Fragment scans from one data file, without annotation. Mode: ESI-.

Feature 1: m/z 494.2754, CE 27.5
m/e	height
61.988	100.0

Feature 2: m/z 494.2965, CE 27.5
m/e	height
61.988	100.0

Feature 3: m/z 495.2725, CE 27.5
m/e	height
59.014	10.0
61.988	13.1
78.959	7.6
96.969	5.0
195.139	4.7
205.850	3.6
207.102	3.8
277.217	5.4
287.222	7.8
295.228	100.0
296.230	7.5
375.370	4.0
495.270	24.1

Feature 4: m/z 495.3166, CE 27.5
m/e	height
75.009	100.0
255.233	3.8

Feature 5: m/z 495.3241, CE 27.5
m/e	height
61.988	84.6
109.077	62.5
109.946	60.1
457.328	100.0

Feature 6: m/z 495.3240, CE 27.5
m/e	height
53.908	7.9
59.014	10.0
61.988	14.6
93.048	9.6
386.080	9.0
495.327	100.0

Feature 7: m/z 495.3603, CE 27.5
m/e	height
53.925	60.7
61.988	100.0
66.073	62.1
119.137	71.7
142.066	58.4
376.459	64.4

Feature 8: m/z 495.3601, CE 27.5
m/e	height
61.988	83.6
78.959	91.4
152.995	100.0
304.057	86.1

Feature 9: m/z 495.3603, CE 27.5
m/e	height
61.988	78.4
137.061	98.4
137.128	59.8
165.127	68.8
189.913	66.2
435.347	100.0

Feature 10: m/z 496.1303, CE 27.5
m/e	height
61.988	100.0

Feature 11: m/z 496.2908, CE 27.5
m/e	height
61.988	100.0

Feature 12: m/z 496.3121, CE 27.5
m/e	height
61.988	100.0

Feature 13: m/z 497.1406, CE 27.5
m/e	height
59.014	8.2
61.988	100.0
153.092	11.2
197.082	15.9
377.145	6.0

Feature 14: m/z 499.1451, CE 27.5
m/e	height
59.014	4.0
60.993	15.7
61.988	9.0
88.988	100.0

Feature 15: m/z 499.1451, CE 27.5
m/e	height
59.014	4.0
60.993	15.7
61.988	9.0
88.988	100.0

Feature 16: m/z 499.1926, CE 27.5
m/e	height
61.988	100.0

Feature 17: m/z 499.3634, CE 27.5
m/e	height
59.014	100.0

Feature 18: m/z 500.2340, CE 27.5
m/e	height
59.014	3.8
61.988	100.0

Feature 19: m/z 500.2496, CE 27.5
m/e	height
61.988	100.0
69.294	3.1

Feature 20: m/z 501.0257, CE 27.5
m/e	height
59.014	80.6
157.035	3.8
174.992	21.9
201.025	34.3
217.003	100.0
343.036	4.2
359.014	71.7
360.016	5.6

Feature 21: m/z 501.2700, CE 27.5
m/e	height
59.014	100.0

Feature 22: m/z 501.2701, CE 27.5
m/e	height
59.014	100.0
61.988	10.1

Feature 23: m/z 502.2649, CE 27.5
m/e	height
61.988	100.0

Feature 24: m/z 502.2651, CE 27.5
m/e	height
61.988	100.0

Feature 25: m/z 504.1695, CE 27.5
m/e	height
144.045	16.4
176.072	15.8
184.076	14.3
188.035	21.0
201.043	4.8
220.061	100.0
228.066	18.5
260.092	16.1
276.069	13.9
292.119	14.7
308.096	9.8
340.122	49.8
372.145	7.1
504.168	4.4

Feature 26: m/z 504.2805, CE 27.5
m/e	height
61.988	100.0

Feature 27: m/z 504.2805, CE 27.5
m/e	height
61.988	100.0

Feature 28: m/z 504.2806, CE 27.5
m/e	height
61.988	100.0

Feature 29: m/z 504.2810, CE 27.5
m/e	height
61.988	100.0
78.959	4.1
279.233	5.7

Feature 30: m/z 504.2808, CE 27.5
m/e	height
61.988	100.0

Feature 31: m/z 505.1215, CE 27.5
m/e	height
78.959	7.8
79.957	3.1
96.960	100.0

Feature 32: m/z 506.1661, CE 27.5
m/e	height
59.014	100.0
96.960	57.0
119.050	11.2
137.061	47.9
163.040	6.1
179.035	7.2
179.071	26.0
192.066	6.4
220.097	6.4
234.078	6.5
264.087	6.6
282.098	6.7
326.087	6.6
506.165	8.1

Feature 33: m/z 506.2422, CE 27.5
m/e	height
56.722	3.3
61.988	100.0
70.462	7.7
70.466	6.2
87.946	3.3
129.276	3.4
160.061	3.2
203.312	3.4
345.558	3.7

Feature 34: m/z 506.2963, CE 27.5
m/e	height
61.988	100.0
279.232	14.2

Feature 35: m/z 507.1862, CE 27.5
m/e	height
59.014	3.1
147.045	4.9
153.092	76.1
161.061	6.9
197.082	100.0
198.085	3.1

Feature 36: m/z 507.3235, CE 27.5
m/e	height
52.896	6.1
56.900	5.4
60.944	5.8
61.988	38.2
70.032	26.5
78.959	17.1
84.895	6.6
130.007	6.5
152.996	37.2
279.233	100.0
287.783	6.0
293.248	10.0
314.353	6.1
346.065	6.3

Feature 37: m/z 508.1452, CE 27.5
m/e	height
61.988	100.0

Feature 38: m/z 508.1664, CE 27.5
m/e	height
61.988	100.0

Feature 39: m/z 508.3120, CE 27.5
m/e	height
61.988	100.0

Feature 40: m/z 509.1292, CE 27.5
m/e	height
59.014	8.3
60.993	14.9
88.988	100.0
101.024	4.4

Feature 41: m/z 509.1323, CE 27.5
m/e	height
78.959	3.9
96.960	100.0

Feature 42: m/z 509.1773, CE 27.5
m/e	height
61.988	100.0
96.960	13.5
446.182	6.1

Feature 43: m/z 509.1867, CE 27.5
m/e	height
85.029	8.8
191.056	100.0
192.059	3.9

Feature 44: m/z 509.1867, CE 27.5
m/e	height
85.029	8.8
191.056	100.0
192.059	3.9

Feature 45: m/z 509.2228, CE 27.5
m/e	height
59.014	3.3
61.988	50.9
75.009	39.5
133.029	4.7
167.035	6.9
185.118	7.1
285.040	100.0
447.092	14.6
509.223	52.6

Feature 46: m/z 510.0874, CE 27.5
m/e	height
61.988	6.5
133.029	6.0
161.024	18.5
284.032	45.0
285.040	95.2
286.044	5.7
447.093	100.0
448.096	8.1

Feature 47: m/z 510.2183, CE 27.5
m/e	height
61.988	100.0

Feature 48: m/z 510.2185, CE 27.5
m/e	height
61.988	100.0

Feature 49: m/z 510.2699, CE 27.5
m/e	height
61.988	100.0

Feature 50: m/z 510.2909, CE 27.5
m/e	height
61.988	100.0

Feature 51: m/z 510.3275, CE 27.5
m/e	height
61.988	100.0

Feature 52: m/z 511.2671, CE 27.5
m/e	height
59.014	18.9
61.988	9.2
69.928	18.3
71.014	4.7
96.960	32.7
135.045	5.3
137.024	11.4
161.024	8.3
171.103	10.1
293.211	6.2
311.222	100.0
312.224	5.0
475.289	4.7
511.267	43.4

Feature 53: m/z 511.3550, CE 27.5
m/e	height
50.062	66.2
59.014	100.0
61.988	86.6
261.001	63.3
285.036	93.8
351.164	73.8
391.426	69.3
451.112	92.1

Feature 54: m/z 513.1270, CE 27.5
m/e	height
78.959	5.8
79.957	3.1
96.960	100.0

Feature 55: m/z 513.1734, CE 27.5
m/e	height
83.014	7.1
183.102	100.0
184.106	3.6
513.171	3.7

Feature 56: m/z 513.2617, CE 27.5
m/e	height
59.014	100.0
61.988	34.2
96.872	6.8
96.960	8.6
122.919	6.5
151.076	9.1
168.204	7.0
171.102	8.6
206.184	6.6
412.953	7.4
477.284	10.5

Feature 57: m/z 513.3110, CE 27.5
m/e	height
455.352	60.5
456.355	5.5
513.311	100.0

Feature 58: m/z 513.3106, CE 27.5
m/e	height
255.233	2.5
455.352	69.0
456.356	5.8
513.310	100.0

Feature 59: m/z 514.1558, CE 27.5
m/e	height
61.988	100.0

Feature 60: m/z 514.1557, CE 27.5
m/e	height
61.988	100.0

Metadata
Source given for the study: Osmanthus fragrans
Instrument: Q Exactive
Data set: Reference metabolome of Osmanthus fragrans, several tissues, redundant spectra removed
